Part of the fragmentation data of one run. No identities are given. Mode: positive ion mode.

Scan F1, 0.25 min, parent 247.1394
98.0949 / 0.13;
114.0956 / 0.07;
116.0712 / 0.05;
118.0830 / 0.16;
130.0958 / 0.37;
138.0536 / 0.06;
142.0854 / 1.00;
143.0883 / 0.09;
144.0995 / 0.06;
157.1412 / 0.05;
158.0944 / 0.06;
169.9831 / 0.12;
175.1206 / 0.05;
188.0942 / 0.07

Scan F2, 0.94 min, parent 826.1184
188.0704 / 0.30;
189.0726 / 0.03;
203.0535 / 0.05;
205.0964 / 0.20;
622.0281 / 1.00;
623.0308 / 0.14;
624.0396 / 0.03

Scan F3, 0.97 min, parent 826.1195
188.0700 / 0.28;
189.0735 / 0.02;
203.0544 / 0.03;
205.0975 / 0.15;
622.0291 / 1.00;
623.0336 / 0.16

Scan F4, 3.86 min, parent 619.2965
287.9439 / 0.04;
289.9417 / 0.05;
291.9390 / 0.04;
331.9537 / 0.10;
333.9476 / 0.03;
351.9607 / 0.06;
373.9621 / 0.04;
393.9704 / 0.19;
395.9675 / 0.05;
413.9782 / 0.12;
415.9734 / 0.13;
455.9872 / 0.15;
457.9846 / 0.04;
475.9921 / 0.20;
477.9888 / 0.37;
540.0071 / 1.00;
541.0094 / 0.07;
558.0160 / 0.34

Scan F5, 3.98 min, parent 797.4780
199.1782 / 0.05;
212.1022 / 0.21;
297.1912 / 0.32;
298.1982 / 0.06;
325.1862 / 0.45;
326.1878 / 0.07;
327.1996 / 0.05;
396.2589 / 0.08;
424.2552 / 0.37;
425.2657 / 0.05;
438.2712 / 0.11;
551.3546 / 0.10;
571.3105 / 1.00;
572.3120 / 0.34;
573.3137 / 0.07;
650.4201 / 0.08;
684.3895 / 0.06;
797.4766 / 0.27

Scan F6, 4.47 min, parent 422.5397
98.9749 / 0.25;
131.0003 / 1.00;
149.0107 / 0.93;
167.0208 / 0.38

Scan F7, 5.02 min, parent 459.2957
372.2220 / 0.11;
459.2939 / 1.00

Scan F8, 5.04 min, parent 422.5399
131.0003 / 1.00;
149.0125 / 0.80;
297.4910 / 0.39;
328.4969 / 0.22;
376.5115 / 0.41

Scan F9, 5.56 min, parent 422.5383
112.9903 / 0.44;
131.0029 / 1.00;
149.0110 / 0.48;
167.0223 / 0.40

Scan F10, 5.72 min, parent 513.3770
100.1101 / 0.04;
117.1379 / 0.04;
126.0828 / 0.02;
143.1168 / 1.00;
144.1176 / 0.05;
203.1754 / 0.07;
285.2284 / 0.75;
286.2319 / 0.12;
311.2123 / 0.09;
345.2870 / 0.03;
371.2641 / 0.04;
513.3729 / 0.03

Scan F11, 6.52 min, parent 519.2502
104.1069 / 0.11;
124.9986 / 0.06;
184.0728 / 0.70;
185.0766 / 0.06;
210.9687 / 0.06;
228.9790 / 0.09;
341.1796 / 0.26;
342.1810 / 0.06;
359.2575 / 0.11;
399.2509 / 0.08;
421.1433 / 0.06;
461.2096 / 0.09;
477.1706 / 1.00;
478.1736 / 0.27;
479.2176 / 0.64;
480.2188 / 0.09;
495.1834 / 0.39;
496.1852 / 0.11

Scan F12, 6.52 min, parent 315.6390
103.0559 / 0.03;
105.0328 / 0.31;
131.0495 / 0.11;
136.9304 / 0.43;
149.0149 / 0.03;
149.0588 / 1.00;
150.0613 / 0.11;
154.9409 / 0.34;
172.9531 / 0.16;
190.9625 / 0.13;
192.9581 / 0.11;
210.9669 / 0.17;
228.0690 / 0.03;
228.9790 / 0.19;
246.9856 / 0.04

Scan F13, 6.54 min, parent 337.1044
104.1067 / 0.32;
112.9896 / 0.25;
124.9992 / 0.15;
131.0003 / 0.14;
131.0837 / 0.08;
136.9301 / 0.11;
154.9415 / 0.09;
158.0378 / 0.10;
162.9460 / 0.20;
180.9573 / 0.22;
184.0729 / 1.00;
192.9559 / 0.11;
198.9675 / 0.19;
210.9682 / 0.20;
228.9762 / 0.14;
240.0973 / 0.22;
282.1313 / 0.09;
337.1030 / 0.23

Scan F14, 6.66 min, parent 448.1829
430.1711 / 0.05;
448.1817 / 1.00

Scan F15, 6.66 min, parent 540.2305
104.1053 / 0.05;
184.0724 / 0.29;
448.1015 / 0.03;
448.1828 / 1.00;
449.1877 / 0.22;
450.1783 / 0.05

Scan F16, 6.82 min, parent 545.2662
104.1056 / 0.20;
146.9819 / 0.08;
184.0731 / 0.39;
195.0008 / 0.15;
337.2756 / 0.06;
367.1951 / 0.33;
368.1930 / 0.10;
385.2770 / 0.14;
483.2486 / 0.35;
484.2512 / 0.13;
487.2202 / 0.11;
503.1875 / 1.00;
504.1934 / 0.22;
505.2345 / 0.68;
506.2358 / 0.16;
521.1995 / 0.28;
522.2015 / 0.12;
542.3254 / 0.06

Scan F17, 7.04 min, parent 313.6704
104.1073 / 0.46;
105.0332 / 0.10;
112.9888 / 0.28;
124.9992 / 0.12;
131.0008 / 0.35;
136.9299 / 0.13;
139.0309 / 0.10;
149.0121 / 0.17;
149.0596 / 0.34;
154.9398 / 0.11;
158.0367 / 0.16;
162.9455 / 0.15;
180.9562 / 0.15;
184.0740 / 1.00;
198.9666 / 0.23;
210.9706 / 0.16;
228.9784 / 0.19;
254.9932 / 0.09

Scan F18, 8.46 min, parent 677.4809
184.0739 / 0.22;
351.2200 / 0.07;
353.2723 / 0.04;
367.1918 / 0.11;
368.2021 / 0.05;
677.4833 / 1.00

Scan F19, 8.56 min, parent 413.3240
410.4721 / 0.10;
411.4764 / 0.06;
413.3232 / 1.00

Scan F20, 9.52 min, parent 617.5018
236.2378 / 0.59;
237.2395 / 0.15;
280.2635 / 0.21;
331.9532 / 0.11;
351.9621 / 0.11;
393.9707 / 0.20;
413.9768 / 0.12;
415.9732 / 0.12;
455.9844 / 0.13;
457.9835 / 0.10;
474.4673 / 0.63;
475.4709 / 0.28;
475.9939 / 0.21;
477.9897 / 0.43;
492.4781 / 0.81;
493.4789 / 0.28;
540.0067 / 1.00;
558.0170 / 0.37

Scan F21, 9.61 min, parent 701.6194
184.0725 / 1.00;
355.2994 / 0.02;
384.3253 / 0.39;
385.3323 / 0.09;
401.3510 / 0.19;
402.3580 / 0.04;
665.6021 / 0.09;
666.6019 / 0.05;
698.4675 / 0.05;
699.4780 / 0.06;
699.9887 / 0.03

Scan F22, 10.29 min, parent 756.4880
184.0728 / 1.00;
185.0756 / 0.06;
203.1258 / 0.05;
337.1007 / 0.04;
612.5331 / 0.06;
756.4914 / 0.95

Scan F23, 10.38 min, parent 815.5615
184.0731 / 1.00;
185.0784 / 0.07;
190.9036 / 0.02;
233.1690 / 0.02;
332.2961 / 0.02;
363.2898 / 0.03;
563.3726 / 0.02;
673.5193 / 0.21;
674.5220 / 0.13;
675.5303 / 0.03;
815.5610 / 0.50

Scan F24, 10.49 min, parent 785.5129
184.0728 / 1.00;
185.0758 / 0.05;
782.5701 / 0.05;
783.5784 / 0.03;
785.5143 / 0.20

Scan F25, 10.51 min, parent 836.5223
120.9650 / 0.32;
145.9982 / 0.06;
164.0077 / 0.87;
175.1292 / 0.07;
447.2985 / 0.09;
465.2386 / 0.10;
487.2188 / 0.08;
621.4207 / 0.06;
673.5186 / 0.37;
674.5230 / 0.12;
679.4652 / 0.06;
695.5020 / 1.00;
696.5061 / 0.62;
697.5098 / 0.19;
793.4812 / 0.62;
794.4788 / 0.35;
795.4910 / 0.11;
836.5241 / 0.92

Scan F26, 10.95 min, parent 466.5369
242.2830 / 0.04;
332.1118 / 0.03;
466.5347 / 1.00

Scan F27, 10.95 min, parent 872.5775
190.9008 / 0.05;
200.1224 / 0.04;
203.0552 / 0.04;
208.9137 / 0.02;
287.1813 / 0.03;
475.2911 / 0.04;
533.3306 / 0.05;
591.3692 / 0.02;
650.4160 / 0.03;
707.4507 / 0.03;
765.4859 / 0.03;
870.6047 / 0.04;
872.5740 / 1.00

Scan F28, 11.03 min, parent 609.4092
203.0524 / 0.08;
236.2329 / 0.07;
609.4121 / 1.00

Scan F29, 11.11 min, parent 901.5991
87.0444 / 0.03;
157.1241 / 0.04;
190.9014 / 0.03;
200.1197 / 0.03;
359.2070 / 0.02;
417.2468 / 0.03;
476.2973 / 0.02;
533.3382 / 0.03;
591.3624 / 0.04;
649.4196 / 0.04;
707.4665 / 0.02;
765.5029 / 0.05;
823.5423 / 0.02;
881.5923 / 0.02;
882.5784 / 0.02;
899.1157 / 0.02;
899.6187 / 0.06;
901.5966 / 1.00

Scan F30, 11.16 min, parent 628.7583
190.9029 / 0.09;
628.7599 / 1.00

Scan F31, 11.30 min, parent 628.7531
190.9010 / 0.08;
380.2495 / 0.05;
438.2882 / 0.05;
628.7560 / 1.00

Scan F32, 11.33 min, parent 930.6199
87.0416 / 0.03;
140.0686 / 0.03;
533.3289 / 0.03;
591.3679 / 0.03;
649.4124 / 0.06;
707.4456 / 0.04;
708.4564 / 0.03;
765.4917 / 0.03;
823.5329 / 0.03;
928.1373 / 0.03;
930.6176 / 1.00

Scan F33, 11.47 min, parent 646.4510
117.0921 / 0.47;
337.1054 / 0.89;
380.2451 / 0.78;
389.2462 / 0.56;
409.2629 / 0.55;
438.2827 / 1.00;
447.2962 / 0.76;
467.3018 / 0.47;
467.8114 / 0.47;
632.0856 / 0.53

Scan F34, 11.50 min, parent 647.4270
87.0442 / 0.07;
117.0912 / 0.08;
135.0040 / 0.08;
176.0635 / 0.06;
337.1063 / 0.13;
389.2502 / 0.07;
409.2631 / 0.07;
417.2437 / 0.09;
447.2968 / 0.07;
481.3113 / 0.09;
496.3325 / 0.08;
510.3208 / 0.06;
632.0991 / 0.07;
632.7550 / 0.08;
647.4240 / 1.00

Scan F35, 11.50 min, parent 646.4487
140.0703 / 0.94;
176.0669 / 0.75;
313.2011 / 0.61;
337.1037 / 1.00;
359.2016 / 0.71;
365.2208 / 0.61;
423.2693 / 0.83;
438.2855 / 0.82;
447.2934 / 0.96;
526.3486 / 0.58;
533.3410 / 0.82;
622.4289 / 0.58;
632.4233 / 0.99;
632.7527 / 0.69

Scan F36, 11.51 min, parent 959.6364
117.0898 / 0.03;
200.1212 / 0.04;
261.1696 / 0.03;
417.2492 / 0.03;
475.2830 / 0.03;
533.3375 / 0.03;
591.3636 / 0.03;
649.4178 / 0.06;
707.4469 / 0.05;
765.4970 / 0.05;
824.5349 / 0.04;
939.6266 / 0.03;
957.1797 / 0.03;
957.6538 / 0.03;
959.6390 / 1.00

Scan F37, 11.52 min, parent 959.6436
115.0736 / 0.03;
157.1224 / 0.04;
190.9008 / 0.03;
200.1226 / 0.03;
417.2433 / 0.04;
533.3251 / 0.04;
563.3740 / 0.04;
591.3673 / 0.07;
592.3696 / 0.03;
649.4149 / 0.03;
707.4553 / 0.06;
765.4976 / 0.04;
881.5904 / 0.03;
957.1542 / 0.05;
959.6388 / 1.00

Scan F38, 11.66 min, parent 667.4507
87.0441 / 0.05;
140.0682 / 0.04;
256.9068 / 0.05;
438.7905 / 0.05;
475.2946 / 0.04;
651.4402 / 0.10;
667.4443 / 1.00

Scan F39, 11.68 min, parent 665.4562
87.0442 / 0.37;
117.0910 / 0.47;
135.0010 / 1.00;
190.8999 / 0.80;
417.2452 / 0.59;
423.7599 / 0.58;
447.2891 / 0.39;
452.2846 / 0.42;
475.2915 / 0.38;
510.3312 / 0.37;
533.3275 / 0.45;
591.3701 / 0.53;
621.4199 / 0.53;
651.4377 / 0.61;
651.7665 / 0.68

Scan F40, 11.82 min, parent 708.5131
132.9866 / 0.06;
134.9989 / 0.04;
203.0551 / 0.04;
365.1342 / 0.04;
439.2044 / 0.15;
440.2088 / 0.04;
495.2672 / 0.53;
496.2249 / 0.04;
496.2725 / 0.18;
551.3293 / 0.83;
552.3286 / 0.27;
607.3912 / 1.00;
608.3927 / 0.42;
609.3972 / 0.10;
663.4531 / 0.82;
664.4610 / 0.45;
665.4617 / 0.10;
708.5215 / 0.08

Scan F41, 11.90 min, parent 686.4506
134.9999 / 0.05;
190.9012 / 0.03;
394.2447 / 0.07;
417.2463 / 0.03;
423.2598 / 0.04;
452.2877 / 0.07;
475.2850 / 0.03;
481.3085 / 0.04;
481.8075 / 0.04;
533.3302 / 0.06;
539.8522 / 0.03;
591.3704 / 0.05;
670.7803 / 0.04;
671.1249 / 0.05;
671.7958 / 0.03;
683.4382 / 0.05;
684.4308 / 0.03;
686.4485 / 1.00

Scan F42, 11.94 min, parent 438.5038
135.0022 / 0.13;
176.0657 / 0.03;
438.5035 / 1.00

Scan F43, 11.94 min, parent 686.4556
135.0009 / 0.03;
157.1233 / 0.02;
337.1042 / 0.02;
365.7278 / 0.02;
417.2444 / 0.04;
423.2684 / 0.03;
475.2909 / 0.04;
670.7679 / 0.03;
671.1192 / 0.06;
671.4573 / 0.04;
686.4531 / 1.00

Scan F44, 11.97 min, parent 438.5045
132.9867 / 0.04;
135.0008 / 0.12;
176.0617 / 0.03;
203.0520 / 0.03;
438.5028 / 1.00

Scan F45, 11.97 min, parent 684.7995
135.0062 / 0.61;
140.0672 / 0.54;
380.2543 / 0.48;
394.2391 / 0.52;
409.2682 / 0.61;
417.2526 / 0.56;
423.2610 / 0.71;
452.2931 / 0.89;
467.3046 / 0.59;
475.2899 / 0.47;
481.3091 / 0.61;
481.8077 / 0.58;
533.3373 / 0.45;
559.5110 / 0.85;
563.3714 / 0.55;
591.3709 / 0.54;
621.4148 / 0.67;
671.1136 / 1.00

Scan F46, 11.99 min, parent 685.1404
135.0027 / 0.69;
438.2873 / 0.44;
475.2882 / 0.63;
510.3263 / 0.49;
533.3292 / 0.47;
559.5153 / 0.93;
560.5239 / 0.42;
670.7789 / 1.00;
671.1146 / 0.99;
683.4457 / 0.58

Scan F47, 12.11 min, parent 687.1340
135.0017 / 0.05;
207.0248 / 0.03;
409.2657 / 0.06;
438.2895 / 0.05;
505.3313 / 0.03;
685.4384 / 0.15;
687.1361 / 1.00

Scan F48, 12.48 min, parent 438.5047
132.9872 / 0.07;
135.0023 / 0.22;
203.0515 / 0.05;
438.5043 / 1.00

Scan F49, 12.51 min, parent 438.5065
132.9833 / 0.07;
135.0031 / 0.16;
184.9798 / 0.05;
438.5056 / 1.00

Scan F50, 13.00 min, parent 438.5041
135.0035 / 0.15;
203.0542 / 0.07;
436.4977 / 0.05;
438.5048 / 1.00

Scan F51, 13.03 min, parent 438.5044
135.0026 / 0.26;
203.0533 / 0.08;
438.5035 / 1.00

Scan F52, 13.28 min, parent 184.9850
56.9449 / 0.08;
90.9476 / 0.10;
97.9679 / 0.77;
98.9705 / 0.08;
113.9632 / 0.64;
115.9792 / 0.16;
116.9711 / 1.00;
117.9782 / 0.26;
118.9424 / 0.28;
118.9659 / 0.24;
119.9725 / 0.06;
126.9661 / 0.33;
127.9724 / 0.10;
128.9377 / 0.12;
128.9602 / 0.09;
131.9735 / 0.23;
136.9525 / 0.16;
141.9577 / 0.10

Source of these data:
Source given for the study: food metagenome
Mass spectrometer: maXis
Extract: ethanol
Material: food and beverage
Method: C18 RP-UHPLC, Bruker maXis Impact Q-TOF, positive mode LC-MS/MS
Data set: Global Foodomics dataset 3500
Accession: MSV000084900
